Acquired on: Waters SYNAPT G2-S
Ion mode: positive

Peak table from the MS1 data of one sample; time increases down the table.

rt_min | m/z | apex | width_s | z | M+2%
5.76 | 394.149 | 3.7e3 | 6 | 1 | -
5.76 | 219.138 | 1.5e3 | 11 | - | -
5.76 | 366.134 | 1.4e3 | 4 | - | -
5.76 | 149.133 | 9.6e2 | 9 | - | -
5.78 | 239.164 | 6.1e3 | 3 | - | -
5.83 | 982.748 | 9.5e3 | 12 | - | -
5.83 | 1168.272 | 9.5e3 | 5 | 2 | -
5.83 | 1103.603 | 8.8e3 | 7 | - | -
5.83 | 1097.246 | 8.8e3 | 5 | - | -
5.83 | 1172.638 | 8.7e3 | 6 | - | -
5.83 | 1103.720 | 8.7e3 | 7 | - | -
5.83 | 1096.480 | 8.6e3 | 6 | - | -
5.83 | 1035.675 | 8.6e3 | 4 | - | -
5.83 | 984.013 | 8.0e3 | 9 | - | -
5.83 | 1096.542 | 7.7e3 | 6 | - | -
5.83 | 1042.349 | 7.6e3 | 7 | - | -
5.83 | 1046.573 | 6.4e3 | 11 | - | -
5.83 | 981.327 | 6.3e3 | 6 | - | -
5.83 | 1107.021 | 5.6e3 | 5 | - | -
5.83 | 1167.510 | 4.7e3 | 8 | - | -
5.85 | 984.170 | 9.6e3 | 6 | - | -
5.85 | 1045.794 | 8.7e3 | 9 | - | -
5.85 | 1045.849 | 8.3e3 | 4 | 1 | -
5.85 | 935.161 | 8.0e3 | 5 | - | -
5.85 | 1107.191 | 7.9e3 | 12 | 1 | -
5.85 | 1176.266 | 7.6e3 | 13 | - | -
5.85 | 1046.683 | 7.4e3 | 12 | - | -
5.85 | 1176.391 | 7.4e3 | 14 | - | -
5.85 | 1107.073 | 7.2e3 | 13 | - | -
5.85 | 1106.248 | 6.9e3 | 11 | - | -
5.85 | 1037.628 | 6.8e3 | 11 | 2 | -
5.85 | 1107.543 | 6.7e3 | 11 | - | -
5.85 | 1097.191 | 6.4e3 | 4 | - | -
5.85 | 1045.903 | 6.4e3 | 12 | - | -
5.85 | 935.112 | 6.1e3 | 4 | - | -
5.85 | 1105.545 | 6.0e3 | 4 | - | -
5.85 | 1046.631 | 5.4e3 | 7 | - | -
5.87 | 1168.326 | 9.4e3 | 10 | 2 | -
5.87 | 891.679 | 8.5e3 | 6 | 3 | -
5.87 | 891.630 | 7.6e3 | 6 | 3 | -
